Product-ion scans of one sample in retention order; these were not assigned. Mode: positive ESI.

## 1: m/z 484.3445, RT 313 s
113.094/10
121.103/10
145.104/11
147.115/9
185.126/8
213.161/10
215.147/10
227.181/15
241.190/11
255.208/9
271.211/8
339.262/12
379.295/20
380.293/9
413.304/100
414.303/31
431.308/12
482.352/8

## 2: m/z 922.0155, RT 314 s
135.002/5
227.171/5
339.158/4
390.216/4
472.327/5
511.192/7
511.244/5
511.295/4
511.329/5
512.222/4
515.324/4
678.903/4
789.889/4
842.808/4
919.209/4
922.016/100

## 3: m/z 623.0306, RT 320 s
269.942/5
287.947/6
291.938/7
331.951/9
351.961/10
353.953/6
373.962/5
393.971/24
413.974/17
415.974/18
455.985/24
475.995/26
477.988/37
478.988/5
540.006/91
541.009/10
558.015/37
623.033/100

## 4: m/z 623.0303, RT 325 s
289.942/9
290.924/7
329.958/8
331.951/15
351.960/11
353.956/7
393.969/22
413.976/16
415.971/19
455.987/19
457.983/7
475.993/21
477.988/43
478.985/8
540.004/97
541.009/14
558.014/40
623.033/100

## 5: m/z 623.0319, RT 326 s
287.948/5
289.935/6
331.950/9
351.955/10
353.956/5
373.964/5
393.973/22
413.971/16
415.970/16
455.984/17
457.986/6
475.994/23
477.989/36
478.992/5
540.006/100
541.010/12
558.017/30
623.033/90

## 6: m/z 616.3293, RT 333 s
174.013/21
175.161/6
184.067/8
188.031/5
217.959/5
218.010/100
219.017/8
335.226/8
357.273/6
358.258/5
411.194/5
431.263/6
449.204/4
552.258/5
598.287/5
598.326/6
599.314/4
616.337/7

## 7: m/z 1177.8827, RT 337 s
339.267/6
340.273/2
357.277/100
358.280/27
359.284/4
375.287/25
376.290/7
377.292/1
393.298/3
767.583/4
768.585/2
785.592/20
786.596/13
787.595/3

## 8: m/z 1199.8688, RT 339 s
357.276/1
413.263/8
414.268/2
415.279/100
416.283/26
417.288/4
433.291/14
434.294/4
456.309/1
807.572/27
808.576/15
809.578/4

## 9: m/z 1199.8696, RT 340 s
413.265/16
414.269/5
415.280/100
416.284/27
417.286/4
433.291/15
434.294/4
456.304/1
807.574/21
808.577/13
809.581/3

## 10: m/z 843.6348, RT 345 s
159.115/2
241.196/2
287.196/4
339.267/2
357.279/14
358.289/4
379.297/4
391.245/6
395.292/5
397.207/3
397.309/100
398.313/27
399.314/6
413.295/5
415.318/54
416.319/15
417.320/3
473.317/2

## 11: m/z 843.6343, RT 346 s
159.115/2
175.145/2
213.164/3
227.177/3
241.194/2
287.193/3
357.277/14
358.282/3
379.304/2
391.246/4
392.252/2
395.289/3
397.308/100
398.311/27
399.317/5
415.320/49
416.264/2
416.325/12

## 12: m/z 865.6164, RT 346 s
397.309/3
398.313/6
399.315/2
413.265/2
415.315/3
416.308/2
416.333/3
443.311/14
444.316/6
445.296/3
445.333/2
471.309/5
473.153/2
473.323/100
474.327/29
475.250/2
475.328/7
491.332/2

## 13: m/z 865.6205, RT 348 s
184.066/6
397.318/4
416.327/6
417.331/5
437.253/6
441.302/4
443.317/14
444.320/6
471.265/7
471.316/12
472.314/5
473.232/24
473.320/100
474.244/5
474.330/37
475.252/7
475.316/6
622.020/4

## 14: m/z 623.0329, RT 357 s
289.942/10
290.926/6
291.943/6
331.956/13
351.961/16
373.963/6
393.969/29
413.976/16
415.969/16
455.987/20
457.983/6
475.990/26
477.990/50
478.977/7
540.005/100
541.005/9
558.017/39
623.032/99

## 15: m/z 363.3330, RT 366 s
121.095/6
149.106/76
150.111/13
217.202/5
307.010/4
319.264/4
345.229/7
345.321/100
346.323/26
347.342/13
361.324/5
363.334/30

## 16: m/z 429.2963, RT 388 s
105.063/2
109.107/2
145.104/2
149.138/2
184.076/2
185.126/2
213.154/3
276.222/2
311.272/2
333.153/2
348.327/2
369.289/2
401.166/2
407.245/2
411.298/2
429.295/100

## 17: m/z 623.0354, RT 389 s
184.070/5
269.939/5
289.944/11
291.943/6
331.957/8
351.955/10
393.971/28
411.986/5
413.973/13
415.974/13
455.981/16
457.982/9
475.999/28
477.987/45
540.004/100
541.006/11
558.018/34
623.034/95

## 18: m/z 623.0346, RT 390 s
289.943/7
290.922/6
323.252/74
324.257/16
331.952/12
351.959/8
393.969/23
413.977/13
415.974/16
455.982/19
457.983/12
475.988/26
477.985/36
478.983/7
540.004/97
541.013/11
558.016/30
623.031/100

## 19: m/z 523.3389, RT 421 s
177.051/26
178.054/4
184.074/4
209.073/4
229.167/5
365.263/4
405.275/29
406.275/10
423.281/22
424.299/4
463.328/3
473.301/11
474.308/5
491.181/4
491.311/100
492.313/33
493.318/7
523.338/93

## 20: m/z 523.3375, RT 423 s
109.024/9
177.052/19
184.077/7
187.145/4
365.286/4
366.289/4
405.269/34
406.278/7
423.283/20
424.290/4
463.315/5
473.299/6
474.306/4
491.216/6
491.310/95
492.312/32
493.319/8
523.336/100

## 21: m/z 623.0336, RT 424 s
184.074/11
269.941/6
287.943/6
289.942/8
290.922/7
331.950/15
373.962/7
393.970/26
395.976/9
413.969/12
415.971/16
455.988/19
475.992/19
477.988/43
540.008/100
541.010/10
558.012/25
623.033/91

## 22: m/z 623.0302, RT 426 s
289.943/8
291.939/6
333.950/7
351.960/12
373.963/6
393.968/25
413.977/17
415.978/17
455.986/24
457.984/9
475.994/29
477.939/11
477.992/31
478.990/7
540.008/100
541.002/10
558.019/32
623.032/95

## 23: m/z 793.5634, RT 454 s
146.983/22
184.073/100
185.077/11
599.500/5
600.498/3
609.482/4
621.474/5
625.516/3
723.496/6
724.495/4
733.484/4
737.521/4
745.488/4
750.505/3
760.593/3
778.542/6
782.571/14
783.583/7

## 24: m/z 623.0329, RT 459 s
125.997/7
287.949/9
289.949/7
331.957/12
333.943/8
351.958/11
353.941/8
393.970/23
413.976/10
415.964/16
455.983/30
457.987/11
475.999/28
477.977/35
539.999/98
541.008/11
558.021/27
623.030/100

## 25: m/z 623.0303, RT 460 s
287.947/9
289.941/12
290.923/10
331.956/23
351.961/20
393.969/33
395.963/10
413.971/15
415.973/21
455.984/18
457.986/9
475.985/25
477.990/43
540.004/100
540.988/15
541.015/11
558.017/39
623.031/93

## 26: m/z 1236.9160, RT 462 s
146.982/3
184.073/11
599.494/4
600.494/2
721.469/1
723.490/12
724.497/5
725.512/2
778.539/6
779.538/4
780.545/7
781.546/3
782.365/2
782.566/100
783.570/52
784.578/12
785.585/3
786.595/3

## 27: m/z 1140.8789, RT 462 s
146.982/20
184.077/17
577.513/5
599.501/9
600.510/5
723.500/21
724.507/12
780.530/5
780.569/7
781.541/5
782.386/4
782.567/100
783.422/4
783.573/43
784.575/7
785.574/5
804.562/5
808.558/5

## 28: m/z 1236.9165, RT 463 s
146.980/3
184.073/16
599.499/3
721.463/2
723.492/13
724.497/6
725.503/2
778.529/6
779.545/5
780.544/8
781.511/1
781.558/4
782.566/100
783.569/52
784.576/13
785.569/1
786.598/3
804.556/2

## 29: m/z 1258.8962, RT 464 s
184.075/12
621.469/5
621.498/6
622.477/5
625.511/4
745.477/18
746.455/7
746.476/7
747.492/4
749.514/5
782.567/14
783.558/4
804.553/100
805.553/52
806.555/21
807.555/5
808.579/45
809.586/14

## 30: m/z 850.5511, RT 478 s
146.982/100
184.072/34
577.518/19
578.528/11
597.479/26
598.491/13
599.500/28
600.503/14
721.473/24
722.488/12
723.487/30
724.494/23
780.484/20
780.555/38
781.550/19
782.466/11
782.564/66
783.572/31

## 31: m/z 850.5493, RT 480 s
146.982/100
184.072/45
575.511/11
577.502/22
597.480/26
598.490/21
599.501/54
600.501/18
721.474/33
722.476/18
723.484/41
724.495/19
780.553/51
781.553/31
782.476/17
782.562/76
783.562/38
784.578/15

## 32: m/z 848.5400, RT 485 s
146.982/100
164.988/10
184.072/26
575.508/24
577.516/12
597.489/56
598.488/21
599.499/29
600.507/12
721.484/65
722.490/26
723.423/11
723.498/23
780.452/17
780.553/100
781.558/44
782.564/66
783.567/21

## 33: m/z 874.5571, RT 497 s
146.983/100
184.077/17
601.481/9
601.522/8
603.520/8
623.499/71
624.505/17
625.521/19
747.500/45
748.501/35
749.502/25
750.511/16
806.559/78
807.568/47
808.480/9
808.571/53
809.596/19
810.593/12

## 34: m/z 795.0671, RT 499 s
146.982/27
184.073/100
185.075/8
597.485/7
598.489/4
601.517/4
623.499/9
721.478/9
722.478/4
723.499/6
747.490/11
748.489/5
749.502/6
780.550/25
781.551/11
782.564/14
783.561/7
784.585/8

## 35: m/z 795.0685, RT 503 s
146.981/22
184.073/100
185.077/9
597.487/5
599.501/4
623.496/7
625.522/4
721.478/8
722.489/4
723.493/6
747.489/9
748.499/4
749.504/5
780.547/20
781.555/8
782.570/14
783.569/7
784.577/7

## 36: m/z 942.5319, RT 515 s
146.981/100
601.518/13
602.535/10
623.496/47
624.502/14
625.511/10
747.498/38
748.494/28
749.504/24
750.512/10
751.516/13
806.563/86
807.575/34
808.481/14
808.575/53
809.588/20
810.596/23
811.613/14

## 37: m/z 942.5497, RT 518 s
146.981/100
184.076/9
623.458/18
623.504/35
624.495/17
625.515/18
626.507/11
747.488/29
748.500/23
749.512/18
751.529/18
806.573/61
807.484/11
807.565/49
808.583/38
809.586/18
810.587/31
939.600/11

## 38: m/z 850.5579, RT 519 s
146.981/100
184.070/14
575.508/23
577.534/13
578.524/9
597.488/42
598.485/23
599.488/32
600.508/11
721.468/38
722.488/21
723.493/30
724.489/11
780.549/46
781.547/29
782.492/15
782.562/56
783.568/18

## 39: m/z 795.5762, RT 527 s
146.981/30
184.073/100
185.078/7
599.493/5
611.501/9
612.498/5
623.499/5
721.478/5
723.493/5
735.495/11
736.503/6
747.499/6
780.557/13
781.549/5
782.575/10
783.581/4
784.591/8
795.577/11

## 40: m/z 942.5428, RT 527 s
146.984/100
623.496/32
624.513/18
625.500/16
627.532/13
747.489/28
748.494/19
749.513/27
750.515/10
751.524/17
804.560/9
806.574/80
807.576/37
808.578/57
809.573/15
809.603/14
810.585/38
811.601/16

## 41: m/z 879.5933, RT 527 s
146.983/100
164.993/16
603.529/14
605.552/12
624.496/13
625.510/19
626.513/14
627.533/32
628.520/14
749.502/19
750.515/27
751.531/42
752.536/20
808.588/54
809.584/32
810.598/92
811.584/32
812.616/15

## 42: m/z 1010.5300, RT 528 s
146.981/40
623.513/22
624.500/17
625.512/18
747.497/26
748.501/16
749.517/23
751.519/13
806.485/23
806.569/100
807.522/32
807.575/56
808.492/17
808.586/80
809.575/30
810.600/49
811.610/19
876.529/13

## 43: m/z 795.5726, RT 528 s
146.982/31
184.073/100
185.077/7
597.487/4
611.500/9
612.513/4
623.498/6
721.483/6
723.481/5
735.491/13
747.503/6
751.524/5
780.552/12
781.547/5
782.571/11
783.582/5
784.591/7
795.565/14

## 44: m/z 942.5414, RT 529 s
146.982/100
164.990/13
605.546/12
623.497/49
624.508/12
625.522/18
626.511/12
627.525/13
747.485/31
748.492/18
749.509/33
751.516/28
806.574/88
807.573/41
808.503/14
808.580/40
809.584/22
810.591/37

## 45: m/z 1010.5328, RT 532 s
146.980/24
623.486/14
624.475/16
625.515/21
747.494/40
748.496/12
749.508/27
751.506/13
782.565/14
806.446/12
806.565/100
807.566/52
808.583/56
809.585/42
810.535/16
810.607/50
811.593/17
811.651/10

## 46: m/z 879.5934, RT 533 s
146.983/99
164.994/15
605.546/22
624.501/18
625.520/21
627.527/39
628.532/17
749.508/24
750.511/18
751.527/60
752.490/16
752.542/23
807.576/19
808.580/54
809.587/37
810.598/100
811.595/44
812.604/18

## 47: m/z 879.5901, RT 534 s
146.982/100
603.532/10
605.551/10
625.519/21
626.522/11
627.470/10
627.521/24
628.529/12
749.507/22
750.511/9
751.525/22
752.536/11
807.574/9
808.582/30
809.577/17
810.489/10
810.595/59
811.593/28

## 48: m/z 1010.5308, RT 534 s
146.985/45
226.952/10
623.504/31
624.488/13
625.510/11
747.499/26
748.490/15
749.500/15
750.489/11
751.501/14
806.573/100
807.574/51
808.490/12
808.583/59
809.588/24
810.498/13
810.602/44
811.609/15

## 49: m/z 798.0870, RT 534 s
146.981/23
184.073/100
185.073/8
601.517/3
611.502/8
612.506/5
623.497/4
735.485/10
736.496/7
737.511/4
747.493/6
751.518/5
780.546/4
782.563/7
784.563/3
794.569/15
795.574/15
796.575/11

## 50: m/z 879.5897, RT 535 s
146.982/100
605.530/11
624.504/16
625.510/18
626.511/10
627.525/37
628.533/10
749.510/25
750.504/10
751.522/32
752.525/18
807.581/11
808.578/37
809.578/22
810.510/8
810.599/60
811.590/32
812.601/11

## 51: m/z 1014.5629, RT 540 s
146.982/44
623.482/13
625.513/12
626.531/11
627.539/11
747.504/16
748.477/11
749.498/23
750.525/11
751.524/31
806.562/54
807.573/67
808.540/33
808.590/55
809.582/27
810.485/12
810.599/100
811.595/61

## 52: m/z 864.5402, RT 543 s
146.984/100
164.988/9
184.069/11
184.077/14
388.854/9
611.509/19
624.493/15
735.503/14
736.499/9
749.515/11
794.547/16
794.582/22
795.557/10
806.522/14
806.578/46
807.570/12
808.597/17
810.593/19

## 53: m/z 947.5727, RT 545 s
146.981/100
200.952/12
625.515/22
626.497/15
627.512/22
628.538/14
748.502/12
749.493/16
750.496/12
751.519/23
752.533/16
806.580/17
807.576/15
808.584/33
809.593/26
810.599/71
811.600/38
812.612/15

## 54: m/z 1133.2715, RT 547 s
146.982/30
225.050/23
226.959/32
239.097/26
299.052/17
301.034/15
355.068/35
430.070/15
781.557/21
782.559/36
794.547/25
806.565/87
807.580/34
808.589/39
810.614/35
811.586/31
832.599/15
1133.279/100

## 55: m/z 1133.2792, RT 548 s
146.981/34
184.073/17
226.957/19
239.097/27
299.061/25
355.081/21
747.470/18
780.538/19
794.567/19
795.571/17
806.562/79
807.558/23
808.597/33
809.574/19
810.585/45
811.589/24
832.580/16
1133.283/100

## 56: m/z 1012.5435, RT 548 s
146.983/45
226.947/10
623.503/24
625.524/10
627.533/9
747.503/25
748.503/15
749.508/23
750.511/15
751.538/17
752.521/16
806.422/9
806.571/100
807.568/43
808.588/53
809.583/18
810.601/66
811.593/31

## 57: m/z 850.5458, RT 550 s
146.982/100
184.071/15
226.949/14
577.518/14
578.532/12
597.472/25
599.475/28
599.507/24
600.508/18
721.469/17
722.472/10
722.516/13
723.496/34
780.549/27
781.537/14
782.573/46
783.560/18
794.570/10

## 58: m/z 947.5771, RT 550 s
146.982/100
604.542/17
605.551/17
624.511/15
625.512/26
627.523/39
628.543/15
749.491/22
751.505/25
751.545/34
752.515/18
807.571/23
808.579/60
809.597/21
810.599/82
811.552/16
811.617/28
812.594/17

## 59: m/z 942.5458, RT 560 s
146.982/72
226.944/19
430.912/11
605.558/12
623.506/46
625.499/20
627.515/22
747.471/33
748.437/14
748.494/24
749.498/27
751.521/31
806.565/100
807.569/51
808.578/69
809.596/20
810.584/34
811.593/23

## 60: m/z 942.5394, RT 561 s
146.982/100
164.990/12
226.954/24
270.974/11
623.499/44
624.487/21
625.518/23
627.526/13
747.493/31
748.508/19
749.498/17
751.523/22
806.568/72
807.567/40
808.576/52
809.596/14
810.601/30
811.602/14

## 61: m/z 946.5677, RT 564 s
146.983/100
226.949/15
270.973/15
605.542/14
623.500/20
627.531/28
747.496/15
749.517/21
750.513/12
751.510/24
806.572/32
807.480/15
807.578/32
808.576/52
809.586/25
810.531/20
810.601/72
811.602/38

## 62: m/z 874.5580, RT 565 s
146.984/100
226.956/18
601.524/16
603.537/11
623.502/35
624.502/12
625.522/25
627.514/14
627.559/11
747.499/25
748.487/19
749.507/15
751.518/13
806.569/78
807.502/12
807.573/32
808.579/40
810.587/28

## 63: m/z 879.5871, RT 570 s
146.983/100
200.956/27
226.949/15
336.925/14
605.537/21
625.493/32
627.534/33
628.541/15
749.510/19
751.474/15
751.531/45
752.536/19
808.572/30
809.552/15
809.593/15
810.592/44
811.608/51
812.578/15

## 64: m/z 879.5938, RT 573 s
146.983/100
158.966/15
200.950/22
226.949/27
336.931/16
605.549/19
625.505/22
627.531/32
628.528/15
749.515/19
750.517/11
751.525/40
752.537/16
808.584/24
809.587/26
810.486/11
810.600/72
811.600/34

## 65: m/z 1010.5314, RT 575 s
146.983/65
158.967/11
200.953/10
226.950/39
270.977/14
430.911/12
627.515/11
747.493/22
749.516/12
751.502/13
806.569/100
807.495/23
807.576/57
808.506/16
808.588/68
809.585/21
810.602/60
811.568/13

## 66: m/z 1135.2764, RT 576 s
226.954/19
239.095/10
355.056/10
430.898/12
794.495/8
794.559/11
806.543/21
806.582/28
807.539/12
807.578/14
808.573/14
809.598/7
810.569/13
810.613/21
811.596/13
868.580/8
1133.281/89
1135.270/100

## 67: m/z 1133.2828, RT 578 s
167.054/9
226.954/8
239.095/26
299.055/21
300.067/11
355.074/26
356.064/10
373.073/9
415.041/11
420.884/12
429.076/9
794.534/9
794.581/9
806.569/20
807.561/8
808.593/13
810.606/20
1133.270/100

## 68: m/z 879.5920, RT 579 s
146.983/86
200.955/21
226.945/21
270.983/22
336.926/20
404.915/15
605.542/17
625.520/15
627.526/28
628.541/14
749.518/16
751.515/38
752.521/18
808.539/18
808.583/25
809.588/19
810.600/100
811.579/38

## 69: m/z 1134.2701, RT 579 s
226.955/18
239.092/16
240.101/8
295.103/8
299.066/9
352.902/12
355.075/11
359.026/9
429.064/7
780.560/8
782.571/9
794.559/13
806.554/28
808.516/7
808.564/18
810.609/15
811.593/11
1134.276/100

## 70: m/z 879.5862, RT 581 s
146.983/100
200.951/26
226.952/39
270.979/40
472.918/14
605.548/18
625.511/15
627.529/44
628.521/24
749.495/21
751.512/33
752.509/21
752.555/23
808.582/35
809.582/23
810.600/97
811.612/60
812.599/24

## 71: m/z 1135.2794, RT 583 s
216.929/8
226.952/17
239.096/7
240.097/7
301.058/9
355.071/10
356.073/7
362.913/9
794.567/7
795.580/7
796.555/7
806.566/29
807.567/8
808.589/16
810.591/11
1133.109/10
1133.282/97
1135.270/100

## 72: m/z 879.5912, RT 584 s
146.984/100
200.952/30
226.954/41
270.982/26
336.897/15
336.932/28
404.912/19
603.539/13
605.539/14
627.530/56
749.489/19
751.494/29
752.494/16
808.589/50
809.578/15
810.604/87
811.599/47
812.609/19

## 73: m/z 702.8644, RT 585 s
136.063/3
158.963/27
159.976/3
190.937/3
200.953/5
226.950/100
227.951/5
241.072/3
270.980/3
276.951/3
294.940/7
318.044/3
362.919/15
364.925/3
428.914/3
430.888/4
464.851/3

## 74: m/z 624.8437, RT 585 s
135.005/5
148.934/6
158.962/17
200.950/6
216.921/24
218.916/7
226.951/35
227.940/5
270.979/5
311.290/10
340.359/10
475.987/7
478.001/7
539.970/11
540.002/14
558.019/7
622.026/100
623.033/19

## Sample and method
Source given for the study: animalia
Instrument: maXis
Preparation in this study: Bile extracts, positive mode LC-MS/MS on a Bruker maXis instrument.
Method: positive mode LC-MS/MS, maXis
Material: bile
Project: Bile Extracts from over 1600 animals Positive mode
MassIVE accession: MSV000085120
